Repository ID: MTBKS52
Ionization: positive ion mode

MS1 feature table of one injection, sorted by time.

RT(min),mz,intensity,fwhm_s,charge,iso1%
0.05,107.953,9.1e0,4,-,-
0.08,156.969,1.1e1,3,-,-
0.10,303.891,9.1e0,5,-,-
0.12,112.960,1.5e1,6,-,-
0.12,159.969,1.3e1,5,-,-
0.13,156.963,9.9e0,5,-,-
0.14,114.971,1.5e1,6,-,-
0.14,145.930,3.5e1,7,-,-
0.15,107.952,1.0e1,2,-,-
0.18,156.968,1.0e1,4,-,-
0.19,143.965,2.6e1,6,-,-
0.19,135.948,2.1e1,15,-,-
0.19,258.890,1.9e1,5,-,-
0.19,117.934,2.6e1,9,-,-
0.19,118.944,1.5e1,8,-,-
0.19,193.922,8.7e0,4,-,-
0.24,139.966,1.5e1,5,-,-
0.25,262.866,9.1e0,7,-,-
0.26,142.964,1.7e1,18,-,-
0.27,111.027,1.1e1,5,-,-
0.28,107.949,1.1e1,7,-,-
0.29,182.966,1.3e1,3,-,-
0.31,241.890,1.8e1,10,-,-
0.31,114.974,1.0e1,6,-,-
0.32,186.958,3.2e1,10,-,-
0.32,139.969,1.2e1,3,-,-
0.36,258.885,1.6e1,6,-,-
0.38,303.884,1.0e1,6,-,-
0.40,114.966,1.2e1,3,-,-
0.40,101.967,9.1e0,5,-,-
0.41,143.960,3.1e1,18,-,-
0.44,102.092,1.0e1,7,-,-
0.46,145.933,4.2e1,11,-,-
0.46,117.938,2.6e1,15,-,-
0.47,163.943,1.1e1,9,-,-
0.47,112.962,1.0e1,4,-,-
0.48,117.936,3.3e1,12,-,-
0.48,107.949,1.7e1,7,-,-
0.51,139.967,1.9e1,5,-,-
0.51,114.968,1.5e1,7,-,-
0.52,135.945,2.0e1,12,-,-
0.52,156.974,1.0e1,5,-,-
0.52,139.023,9.1e0,15,-,-
0.56,135.950,2.5e1,3,-,-
0.56,241.884,1.6e1,6,-,-
0.59,281.065,9.1e0,4,-,-
0.63,118.944,1.8e1,10,-,-
0.63,111.028,1.1e1,8,-,-
0.63,186.961,3.2e1,10,-,-
0.63,139.969,1.5e1,4,-,-
0.64,139.963,1.3e1,4,-,-
0.64,275.895,9.1e0,7,-,-
0.65,143.960,2.6e1,4,-,-
0.66,163.944,9.1e0,3,-,-
0.68,146.167,3.1e1,4,-,-
0.68,209.935,1.2e1,4,-,-
0.70,451.904,4.6e1,4,-,-
0.70,614.878,4.3e1,3,-,-
0.70,105.004,4.3e1,5,-,-
0.70,557.849,3.4e1,4,-,-
0.70,753.848,3.0e1,3,-,-
0.70,153.037,2.2e1,4,-,-
0.70,224.903,2.0e1,3,-,-
0.70,568.830,2.0e1,3,-,-
0.70,796.805,1.2e1,2,-,-
0.70,134.003,1.0e1,4,-,-
0.71,123.042,3.8e1,5,-,-
0.71,756.848,3.8e1,3,-,-
0.71,615.867,3.5e1,3,-,-
0.71,497.903,3.5e1,3,-,-
0.71,215.918,3.4e1,3,-,-
0.71,582.889,3.3e1,3,-,-
0.71,116.990,3.0e1,3,-,-
0.71,871.820,2.8e1,3,-,-
0.71,752.856,2.8e1,3,-,-
0.71,242.005,2.8e1,3,-,-
0.71,725.868,2.8e1,2,-,-
0.71,483.853,2.7e1,3,-,-
0.71,840.833,2.0e1,4,-,-
0.71,113.012,1.9e1,2,-,-
0.71,354.932,1.9e1,4,-,-
0.71,265.931,1.8e1,3,-,-
0.71,127.028,1.6e1,3,-,-
0.71,218.989,1.2e1,3,-,-
0.71,107.003,1.0e1,4,-,-
0.72,442.879,3.7e1,3,-,-
0.72,297.944,3.4e1,4,-,-
0.72,446.831,3.1e1,3,-,-
0.72,117.946,2.6e1,4,-,-
0.72,368.873,2.5e1,3,-,-
0.72,841.829,2.3e1,3,-,-
0.72,149.955,1.5e1,6,-,-
0.72,370.877,1.3e1,2,-,-
0.72,874.807,1.0e1,3,-,-
0.73,133.002,3.7e1,4,-,-
0.73,152.041,3.1e1,3,-,-
0.73,222.908,2.5e1,4,-,-
0.73,110.548,1.1e1,4,-,-
0.77,1417.341,4.9e1,2,1,126
0.78,1596.250,4.9e1,3,-,-
0.78,276.875,4.8e1,3,-,-
0.79,1536.282,4.5e1,3,-,-
0.79,1545.292,4.9e1,2,-,-
0.79,1598.245,3.8e1,3,-,-
0.85,120.068,3.2e1,2,-,-
0.85,291.130,2.5e1,3,-,-
0.85,570.822,1.3e1,3,-,-
0.86,176.891,1.9e1,2,-,-
0.87,215.018,4.7e1,4,-,-
0.87,520.933,3.6e1,3,-,-
0.88,130.971,1.3e1,4,-,-
0.89,563.226,4.1e1,2,-,-
0.90,467.863,1.0e1,2,-,-
0.90,166.915,2.3e1,3,-,-
0.94,1189.426,4.6e1,3,-,-
0.95,1227.386,4.6e1,3,1,60
0.95,1921.606,3.4e1,3,-,-
0.95,1739.037,2.4e1,2,-,-
0.95,189.042,2.2e1,4,-,-
0.96,867.785,4.6e1,3,-,-
0.96,1054.814,4.5e1,3,2,87
0.96,175.111,3.3e1,3,-,-
0.96,115.041,2.6e1,6,-,-
0.97,397.042,4.8e1,6,-,-
0.97,664.117,3.5e1,3,-,-
0.97,370.080,3.2e1,5,-,-
0.98,1141.264,3.5e1,4,-,-
0.98,1201.235,3.2e1,3,-,-
0.98,537.078,1.3e1,4,-,-
0.99,455.012,4.4e1,4,-,-
0.99,799.124,4.4e1,4,-,-
0.99,860.119,2.1e1,3,-,-
1.00,531.067,4.2e1,5,-,-
1.00,874.086,2.5e1,4,-,-
1.00,509.019,1.4e1,5,-,-
1.00,535.060,1.1e1,4,-,-
1.01,210.942,2.6e1,5,-,-
1.01,116.038,1.1e1,4,-,-
1.02,335.056,1.6e1,3,-,-
1.03,494.009,2.0e1,4,-,-
1.03,261.035,1.9e1,3,-,-
1.04,435.027,2.0e1,7,-,-
1.05,141.962,1.9e1,4,-,-
1.06,189.039,1.1e1,3,-,-
1.07,230.996,2.1e1,9,-,-
1.07,337.092,2.0e1,6,-,-
1.07,177.954,1.1e1,5,-,-
1.08,738.161,1.2e1,4,-,-
1.09,368.008,2.1e1,8,-,-
1.09,231.975,1.8e1,5,-,-
1.09,603.085,1.1e1,3,-,-
1.10,247.043,4.5e1,5,-,-
1.10,159.950,1.3e1,4,-,-
1.11,321.964,3.2e1,6,-,-
1.11,499.110,1.6e1,4,-,-
1.11,544.122,1.3e1,3,-,-
1.12,396.031,4.7e1,3,-,-
1.12,322.971,3.2e1,6,-,-
1.12,115.038,1.3e1,8,-,-
1.12,451.042,1.1e1,7,-,-
1.12,104.069,1.0e1,4,-,-
1.12,231.971,2.1e1,3,-,-
1.13,261.057,1.9e1,4,-,-
1.13,324.011,1.7e1,7,-,-
1.13,189.044,1.3e1,5,-,-
1.14,362.998,1.6e1,5,-,-
1.16,495.008,1.9e1,3,-,-
1.16,143.959,1.6e1,10,-,-
1.18,325.039,1.8e1,4,-,-
1.18,143.037,1.1e1,4,-,-
1.18,130.969,2.3e1,8,-,-
1.19,128.954,2.7e1,9,-,-
1.20,158.961,3.5e1,10,-,-
1.20,114.966,1.4e1,3,-,-
1.20,366.110,1.3e1,9,-,-
1.20,739.153,9.1e0,3,-,-
1.21,113.968,2.9e1,7,-,-
1.21,259.960,1.5e1,5,-,-
1.23,189.041,1.4e1,4,-,-
1.24,139.028,9.2e0,6,-,-
1.26,382.091,3.2e1,5,-,-
1.26,129.018,9.0e0,4,-,-
1.27,117.937,1.0e1,5,-,-
1.28,275.993,4.7e1,6,-,-
1.28,128.952,3.0e1,19,-,-
1.29,247.047,3.7e1,3,-,-
1.29,460.206,2.7e1,3,-,-
1.29,217.953,1.1e1,6,-,-
1.29,135.945,1.0e1,6,-,-
1.30,157.017,2.8e1,4,-,-
1.30,406.985,1.3e1,4,-,-
1.30,101.024,1.3e1,5,-,-
1.30,109.030,1.1e1,3,-,-
1.30,139.025,1.1e1,5,-,-
1.30,372.971,1.1e1,3,-,-
1.31,130.087,3.0e1,3,-,-
1.31,115.040,2.0e1,11,-,-
1.32,113.968,2.3e1,5,-,-
1.32,127.040,2.0e1,6,-,-
1.32,101.021,1.3e1,6,-,-
1.32,349.968,1.3e1,4,-,-
1.33,158.965,3.2e1,5,-,-
1.34,124.041,3.2e1,3,-,-
1.35,365.106,3.2e1,6,-,-
1.36,130.050,2.3e1,9,-,-
1.36,143.958,2.3e1,8,-,-
1.36,186.960,1.1e1,4,-,-
1.36,281.053,1.0e1,3,-,-
1.38,186.016,2.5e1,5,-,-
1.38,466.989,1.2e1,6,-,-
1.39,247.043,2.7e1,3,-,-
1.39,285.954,1.5e1,6,-,-
1.39,322.088,1.4e1,3,-,-
1.39,329.928,1.3e1,4,-,-
1.39,462.993,1.1e1,4,-,-
1.40,130.967,2.6e1,11,-,-
1.40,219.142,9.1e0,3,-,-
1.40,227.017,3.9e1,5,-,-
1.40,114.971,1.0e1,7,-,-
1.40,145.931,1.0e1,6,-,-
1.40,303.973,9.1e0,4,-,-
1.41,435.956,1.3e1,2,-,-
1.41,129.014,9.9e0,3,-,-
1.43,158.964,3.8e1,10,-,-
1.43,130.971,2.5e1,7,-,-
1.43,603.067,9.1e0,2,-,-
1.44,151.067,1.6e1,2,-,-
1.45,277.038,1.8e1,2,-,-
1.45,104.053,2.7e1,6,-,-
1.45,101.022,1.1e1,3,-,-
1.46,320.144,3.1e1,4,-,-
1.46,203.057,1.2e1,3,-,-
1.46,117.937,1.2e1,8,-,-
1.47,403.970,1.6e1,4,-,-
1.47,307.085,1.5e1,4,-,-
1.47,123.059,1.1e1,6,-,-
1.47,102.056,9.1e0,6,-,-
1.48,222.063,4.9e1,4,1,23
1.48,170.020,2.1e1,2,-,-
1.48,189.042,1.8e1,8,-,-
1.48,123.055,1.5e1,4,-,-
1.48,134.045,1.3e1,4,-,-
1.49,106.050,1.8e1,3,-,-
1.49,695.933,1.5e1,3,-,-
1.49,407.163,9.1e0,5,-,-
1.50,442.979,3.7e1,3,-,-
1.50,261.059,3.1e1,7,-,-
1.50,193.034,1.3e1,4,-,-
1.50,147.076,1.2e1,3,-,-
1.50,323.082,1.2e1,5,-,-
1.51,406.149,3.9e1,2,-,-
1.51,147.030,3.5e1,4,-,-
1.51,175.026,3.3e1,5,-,-
1.51,287.977,2.9e1,3,-,-
1.51,643.169,1.8e1,3,-,-
1.51,277.108,1.6e1,2,-,-
1.51,482.000,4.7e1,3,-,-
1.51,348.070,4.4e1,5,-,-
1.51,259.044,4.2e1,4,-,-
1.51,391.985,3.5e1,5,-,-
1.51,277.030,2.2e1,3,-,-
1.51,173.049,2.0e1,3,-,-
1.52,201.958,3.8e1,6,-,-
1.52,229.156,3.4e1,5,-,-
1.52,727.953,1.3e1,3,-,-
1.53,127.038,2.7e1,6,-,-
1.53,289.976,1.9e1,5,-,-
1.54,169.016,2.9e1,2,-,-
1.54,202.956,9.1e0,5,-,-
1.56,256.130,2.4e1,6,-,-
1.56,381.082,2.4e1,9,-,-
1.56,189.046,9.1e0,6,-,-
1.57,157.011,1.2e1,3,-,-
1.58,277.034,1.5e1,5,-,-
1.58,360.148,1.2e1,5,-,-
1.59,130.966,3.6e1,6,-,-
1.59,104.110,1.1e1,4,-,-
1.61,186.959,1.8e1,3,-,-
1.62,275.996,1.8e1,5,-,-
1.62,215.939,9.8e0,3,-,-
1.62,261.065,2.5e1,5,-,-
1.62,139.011,2.4e1,6,-,-
1.63,113.965,3.6e1,13,-,-
1.63,229.978,1.1e1,3,-,-
1.64,211.966,2.9e1,5,-,-
1.64,187.943,1.4e1,7,-,-
1.67,365.110,2.0e1,5,-,-
1.67,114.973,1.4e1,4,-,-
1.70,323.085,9.1e0,4,-,-
1.71,117.936,2.0e1,3,-,-
1.71,145.935,1.7e1,6,-,-
1.71,275.994,1.5e1,7,-,-
1.72,135.945,1.4e1,12,-,-
1.73,143.962,2.8e1,8,-,-
1.73,186.956,2.7e1,4,-,-
1.73,643.156,1.1e1,6,-,-
1.74,186.960,2.1e1,6,-,-
1.74,127.040,1.1e1,9,-,-
1.77,323.081,1.1e1,4,-,-
1.78,111.030,9.6e0,7,-,-
1.78,112.957,9.1e0,5,-,-
1.79,128.953,4.3e1,21,1,10
1.79,113.964,2.8e1,5,-,-
1.79,275.896,9.1e0,5,-,-
1.80,337.087,1.0e1,6,-,-
1.81,143.962,2.0e1,5,-,-
1.83,130.050,4.2e1,8,-,-
1.83,185.013,3.5e1,4,-,-
1.83,514.126,3.2e1,3,-,-
1.83,115.040,9.1e0,4,-,-
1.83,172.060,9.1e0,3,-,-
1.83,385.091,1.5e1,4,-,-
1.84,337.091,2.0e1,4,-,-
1.85,542.056,4.5e1,3,-,-
1.85,343.999,3.9e1,3,-,-
1.85,267.061,3.2e1,3,-,-
1.86,114.971,1.2e1,3,-,-
1.86,298.998,1.0e1,3,-,-
1.87,229.155,3.7e1,4,-,-
1.89,218.961,1.8e1,3,-,-
1.89,119.049,3.4e1,4,-,-
1.89,308.089,3.4e1,3,-,-
1.89,130.052,2.1e1,5,-,-
1.89,219.137,1.9e1,3,-,-
1.89,471.044,1.9e1,2,-,-
1.89,319.982,1.6e1,4,-,-
1.89,292.981,1.1e1,3,-,-
1.90,213.981,3.8e1,5,-,-
1.90,484.123,3.5e1,5,-,-
1.91,152.056,4.4e1,4,-,-
1.91,241.158,2.4e1,4,-,-
1.91,199.946,1.5e1,3,-,-
1.91,328.154,1.2e1,4,-,-
1.92,111.023,1.4e1,8,-,-
1.94,430.156,2.0e1,3,-,-
1.94,233.150,1.7e1,3,-,-
1.94,205.035,1.8e1,8,-,-
1.94,281.044,9.1e0,3,-,-
1.95,112.961,1.2e1,4,-,-
1.95,159.964,9.1e0,4,-,-
1.97,636.090,1.1e1,5,-,-
2.00,121.066,4.6e1,3,-,-
2.00,588.114,3.3e1,2,-,-
2.00,143.961,1.6e1,8,-,-
2.00,411.018,1.4e1,2,-,-
2.02,229.151,1.8e1,6,-,-
2.02,114.968,1.4e1,3,-,-
2.02,219.134,1.4e1,3,-,-
2.04,116.068,1.2e1,4,-,-
2.06,284.100,4.8e1,3,-,-
2.07,186.147,8.7e0,7,-,-
2.08,114.970,1.8e1,11,-,-
2.10,100.509,1.0e1,3,-,-
2.11,112.961,1.2e1,7,-,-
2.11,241.160,1.2e1,4,-,-
2.11,145.934,1.4e1,5,-,-
2.12,261.145,3.6e1,3,-,-
2.15,159.968,1.3e1,10,-,-
2.15,156.967,1.1e1,6,-,-
2.16,145.932,1.8e1,9,-,-
2.16,422.114,4.9e1,3,-,-
2.16,111.983,1.5e1,4,-,-
2.16,241.156,9.1e0,6,-,-
2.20,169.979,1.0e1,9,-,-
2.22,569.150,1.8e1,2,-,-
2.24,412.041,1.4e1,4,-,-
2.24,100.511,1.0e1,7,-,-
2.25,143.964,1.3e1,5,-,-
2.26,158.003,1.0e1,4,-,-
2.27,112.962,1.1e1,3,-,-
2.27,111.990,9.3e0,3,-,-
2.27,153.052,8.8e0,4,-,-
2.28,186.958,3.3e1,20,-,-
2.29,209.045,2.9e1,3,-,-
2.29,114.974,1.3e1,4,-,-
2.31,239.103,1.4e1,3,-,-
2.32,115.968,1.7e1,10,-,-
2.32,356.018,1.6e1,2,-,-
2.33,356.027,1.5e1,5,-,-
2.33,139.028,1.3e1,5,-,-
2.34,143.961,1.7e1,13,-,-
2.35,283.133,1.7e1,4,-,-
2.35,100.507,9.1e0,8,-,-
2.35,158.004,9.1e0,6,-,-
2.37,111.987,1.3e1,8,-,-
2.38,145.934,1.6e1,4,-,-
2.40,217.157,3.1e1,3,-,-
2.42,210.929,1.0e1,5,-,-
2.43,111.019,3.0e1,11,-,-
2.44,314.183,1.5e1,6,-,-
2.44,192.005,9.1e0,2,-,-
2.45,111.023,2.7e1,6,-,-
2.47,138.059,1.1e1,4,-,-
2.48,114.970,1.4e1,15,-,-
2.49,247.131,2.8e1,3,-,-
2.49,443.157,1.7e1,4,-,-
2.49,169.978,1.3e1,9,-,-
2.51,143.965,1.4e1,4,-,-
2.51,117.936,1.2e1,4,-,-
2.53,219.969,2.8e1,2,-,-
